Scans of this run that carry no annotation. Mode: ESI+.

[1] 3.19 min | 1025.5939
#1 1025.593=100
#2 1023.609=3
#3 682.193=1
#4 535.331=1
#5 521.275=1
#6 403.128=1
#7 365.258=1
#8 222.134=1

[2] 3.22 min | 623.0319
#1 623.032=100
#2 558.015=30
#3 541.006=11
#4 540.004=93
#5 478.981=4
#6 477.985=36
#7 475.989=20
#8 457.978=6
#9 455.983=19
#10 415.967=13
#11 413.971=13
#12 395.962=4
#13 393.964=21
#14 373.957=4
#15 353.947=4
#16 351.951=8
#17 333.940=4
#18 331.944=11
#19 290.915=6
#20 289.931=7
#21 269.924=4
#22 125.966=4

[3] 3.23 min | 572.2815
#1 572.280=100
#2 570.327=1
#3 570.285=1
#4 569.315=1
#5 554.267=2
#6 531.255=3
#7 472.225=2
#8 360.178=2
#9 359.174=12
#10 350.147=3
#11 245.101=6
#12 236.076=3
#13 206.103=1
#14 205.104=9
#15 192.044=5
#16 173.108=1
#17 119.059=1

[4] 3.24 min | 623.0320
#1 623.032=100
#2 559.018=4
#3 558.015=28
#4 541.008=10
#5 540.004=91
#6 478.982=4
#7 477.985=32
#8 475.990=19
#9 457.979=6
#10 455.983=17
#11 415.966=12
#12 413.971=13
#13 395.959=4
#14 393.963=21
#15 373.956=4
#16 353.946=4
#17 351.951=7
#18 331.943=10
#19 329.948=4
#20 289.931=7
#21 287.934=4
#22 269.923=4

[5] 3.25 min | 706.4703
#1 579.428=5
#2 578.428=14
#3 452.329=8
#4 451.324=36
#5 354.267=4
#6 339.237=11
#7 338.234=45
#8 324.219=5
#9 270.176=3
#10 269.172=9
#11 241.175=5
#12 227.159=4
#13 225.143=17
#14 211.128=4
#15 210.131=9
#16 196.113=6
#17 157.082=9
#18 156.079=100
#19 142.062=15
#20 129.084=4
#21 128.081=47
#22 114.065=3

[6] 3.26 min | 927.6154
#1 672.474=4
#2 578.427=3
#3 560.389=4
#4 559.384=11
#5 451.322=4
#6 447.299=8
#7 446.296=27
#8 338.234=6
#9 319.191=10
#10 223.135=14
#11 222.132=100
#12 194.135=8
#13 156.080=3

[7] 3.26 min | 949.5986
#1 949.597=100
#2 605.304=1
#3 604.297=1

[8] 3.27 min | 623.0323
#1 623.032=100
#2 558.015=31
#3 541.007=9
#4 540.004=92
#5 478.985=5
#6 477.986=34
#7 475.990=20
#8 457.979=5
#9 455.982=18
#10 415.966=14
#11 413.971=12
#12 395.960=4
#13 393.964=20
#14 353.947=5
#15 351.951=8
#16 333.940=4
#17 331.944=12
#18 329.948=4
#19 291.927=4
#20 289.932=6
#21 287.935=4
#22 125.966=4

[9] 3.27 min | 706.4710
#1 579.431=5
#2 578.425=12
#3 452.325=8
#4 451.323=34
#5 352.250=4
#6 339.235=10
#7 338.235=44
#8 324.217=3
#9 270.174=3
#10 269.172=9
#11 241.175=7
#12 227.158=5
#13 225.143=15
#14 211.127=4
#15 210.130=8
#16 196.114=7
#17 168.153=4
#18 157.083=9
#19 156.079=100
#20 142.062=15
#21 129.084=6
#22 128.081=47

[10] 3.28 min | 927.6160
#1 672.472=3
#2 559.383=10
#3 451.323=3
#4 447.300=7
#5 446.297=23
#6 338.234=5
#7 319.191=10
#8 223.135=14
#9 222.132=100
#10 194.135=6
#11 156.080=3

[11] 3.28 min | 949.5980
#1 949.597=100
#2 728.471=1
#3 615.237=1
#4 551.302=1
#5 515.281=1
#6 494.250=1
#7 341.199=1
#8 325.225=1
#9 311.223=1
#10 198.130=1

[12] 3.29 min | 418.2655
#1 418.266=100
#2 416.306=20
#3 392.199=1
#4 391.195=6
#5 314.149=2
#6 313.147=8
#7 182.043=3
#8 167.065=1
#9 137.109=1
#10 135.056=1
#11 116.045=2
#12 106.045=1
#13 105.041=5
#14 100.084=2
#15 95.054=1
#16 91.024=1

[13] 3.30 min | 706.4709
#1 579.437=5
#2 578.427=11
#3 452.327=10
#4 451.322=35
#5 339.237=10
#6 338.234=40
#7 324.217=4
#8 269.171=8
#9 241.176=4
#10 227.159=5
#11 225.144=21
#12 211.127=4
#13 210.131=10
#14 209.150=4
#15 196.114=7
#16 168.153=4
#17 157.081=7
#18 156.079=100
#19 142.062=16
#20 129.085=5
#21 128.082=53
#22 114.064=3

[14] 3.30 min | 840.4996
#1 840.498=23
#2 725.431=6
#3 598.330=10
#4 572.296=16
#5 571.293=42
#6 513.275=7
#7 482.356=11
#8 445.193=19
#9 444.190=69
#10 398.303=29
#11 397.300=100
#12 360.136=7
#13 359.134=31
#14 323.222=10
#15 270.193=31
#16 243.154=16
#17 213.142=26
#18 182.097=9
#19 156.079=48
#20 128.082=11
#21 116.043=14
#22 100.083=8

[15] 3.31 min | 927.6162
#1 672.473=4
#2 560.387=3
#3 559.385=9
#4 451.323=4
#5 447.299=7
#6 446.296=26
#7 338.233=6
#8 319.190=10
#9 223.135=14
#10 222.132=100
#11 194.135=5

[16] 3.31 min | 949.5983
#1 949.598=100
#2 862.480=1
#3 604.307=1
#4 418.266=1
#5 311.221=2
#6 135.054=1

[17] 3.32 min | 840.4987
#1 840.498=22
#2 725.435=7
#3 598.330=7
#4 572.297=13
#5 571.294=36
#6 482.355=11
#7 445.193=17
#8 444.190=67
#9 398.303=26
#10 397.299=100
#11 360.138=7
#12 359.134=26
#13 331.138=9
#14 271.197=7
#15 270.193=33
#16 243.156=15
#17 213.142=23
#18 182.098=10
#19 156.079=45
#20 128.081=15
#21 116.044=18
#22 100.082=7

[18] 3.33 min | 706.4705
#1 579.426=6
#2 578.431=11
#3 452.326=9
#4 451.325=33
#5 354.269=5
#6 352.251=4
#7 339.239=15
#8 338.233=55
#9 324.221=5
#10 269.173=15
#11 241.175=7
#12 227.160=6
#13 225.144=15
#14 211.129=8
#15 210.131=16
#16 209.147=4
#17 196.116=6
#18 157.081=9
#19 156.079=100
#20 142.062=17
#21 128.082=55
#22 114.064=4

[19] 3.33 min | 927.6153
#1 672.468=3
#2 559.383=8
#3 451.324=4
#4 447.299=6
#5 446.297=23
#6 338.234=6
#7 319.192=9
#8 223.136=14
#9 222.132=100
#10 194.135=7

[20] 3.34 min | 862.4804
#1 862.481=100
#2 710.343=2
#3 709.347=3
#4 708.337=9
#5 594.278=3
#6 593.279=7
#7 357.197=2
#8 356.195=3
#9 335.225=3
#10 331.181=3
#11 330.179=6
#12 305.167=3
#13 304.161=5
#14 279.146=3
#15 278.144=10
#16 224.149=3
#17 222.134=3
#18 205.105=3
#19 180.089=2
#20 179.085=4
#21 153.068=6
#22 127.049=6

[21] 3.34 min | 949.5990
#1 949.596=100
#2 551.211=1
#3 502.263=2
#4 418.264=2

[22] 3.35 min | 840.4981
#1 840.497=23
#2 725.433=6
#3 598.331=10
#4 572.298=16
#5 571.295=43
#6 513.276=8
#7 482.355=12
#8 445.193=21
#9 444.191=70
#10 398.302=24
#11 397.299=100
#12 359.134=29
#13 331.138=9
#14 270.193=37
#15 243.155=19
#16 213.142=26
#17 182.098=11
#18 182.043=9
#19 156.079=54
#20 128.081=14
#21 116.043=21
#22 100.083=10

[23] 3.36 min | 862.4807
#1 862.479=100
#2 709.351=4
#3 708.342=8
#4 594.277=2
#5 593.277=6
#6 382.214=3
#7 356.198=4
#8 335.223=4
#9 331.181=3
#10 330.180=6
#11 305.165=4
#12 304.163=7
#13 279.147=2
#14 278.145=12
#15 237.134=2
#16 224.146=3
#17 222.132=5
#18 205.100=2
#19 179.086=5
#20 153.068=7
#21 128.052=3
#22 127.049=6

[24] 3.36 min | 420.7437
#1 418.266=100
#2 397.297=4
#3 392.202=5
#4 391.201=19
#5 359.133=4
#6 331.135=5
#7 314.154=4
#8 313.147=16
#9 270.195=8
#10 182.043=8
#11 137.107=4
#12 116.044=3
#13 114.101=12
#14 105.042=4
#15 100.083=22

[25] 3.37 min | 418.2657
#1 418.266=100
#2 416.308=4
#3 392.202=6
#4 391.198=26
#5 331.137=6
#6 314.150=7
#7 313.148=35
#8 298.269=3
#9 297.267=23
#10 243.153=4
#11 235.100=6
#12 207.061=4
#13 182.044=11
#14 181.079=4
#15 150.066=3
#16 141.043=3
#17 126.995=5
#18 121.040=4
#19 116.044=7
#20 114.101=3
#21 105.042=17
#22 100.082=17

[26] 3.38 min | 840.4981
#1 840.498=24
#2 725.429=7
#3 598.327=10
#4 572.297=13
#5 571.293=37
#6 513.276=9
#7 482.354=10
#8 445.193=18
#9 444.190=65
#10 398.302=29
#11 397.299=100
#12 359.134=27
#13 331.138=8
#14 271.196=7
#15 270.192=35
#16 243.155=16
#17 213.142=25
#18 182.098=11
#19 156.079=48
#20 128.081=14
#21 116.043=18
#22 100.082=9

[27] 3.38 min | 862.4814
#1 862.479=100
#2 709.347=2
#3 708.339=6
#4 594.272=2
#5 593.274=7
#6 382.212=3
#7 357.199=3
#8 356.197=3
#9 335.222=5
#10 331.182=3
#11 330.179=9
#12 324.168=2
#13 305.165=4
#14 304.162=8
#15 279.148=3
#16 278.144=11
#17 272.134=2
#18 222.132=4
#19 179.085=5
#20 173.074=2
#21 153.069=3
#22 127.049=8

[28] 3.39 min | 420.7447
#1 419.151=8
#2 418.327=7
#3 418.265=39
#4 397.299=11
#5 392.200=20
#6 391.199=100
#7 359.131=4
#8 332.141=4
#9 331.138=11
#10 314.152=17
#11 313.147=62
#12 270.192=3
#13 243.156=6
#14 235.096=7
#15 201.102=5
#16 182.043=10
#17 126.994=6
#18 121.038=10
#19 116.043=11
#20 114.099=12
#21 105.040=14
#22 100.083=33

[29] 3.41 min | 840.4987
#1 840.498=23
#2 725.434=7
#3 598.332=8
#4 572.298=13
#5 571.292=35
#6 482.356=11
#7 445.192=18
#8 444.190=68
#9 398.302=27
#10 397.299=100
#11 360.137=8
#12 359.134=29
#13 331.138=10
#14 270.193=34
#15 243.154=15
#16 213.142=28
#17 182.097=9
#18 182.043=7
#19 156.079=53
#20 128.081=13
#21 116.043=22
#22 100.083=10

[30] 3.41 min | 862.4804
#1 862.481=100
#2 777.458=2
#3 752.384=2
#4 709.342=3
#5 708.343=8
#6 594.294=3
#7 593.280=8
#8 382.213=2
#9 356.194=2
#10 335.222=8
#11 330.179=4
#12 305.165=2
#13 304.161=7
#14 280.141=2
#15 279.151=3
#16 278.145=5
#17 222.132=5
#18 205.102=2
#19 179.088=3
#20 166.063=2
#21 153.067=3
#22 127.049=4

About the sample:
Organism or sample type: Moorena bouillonii
Instrument: impact HD
Run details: latitude and longitude as deposited: 13.65 N, 144.85 E; shrimp association: nonshrimp; setting: Guam; extract: dichloromethane-methanol (2:1); material: cyanobacterial biomass
Title: Moorena bouillonii extracts
Repository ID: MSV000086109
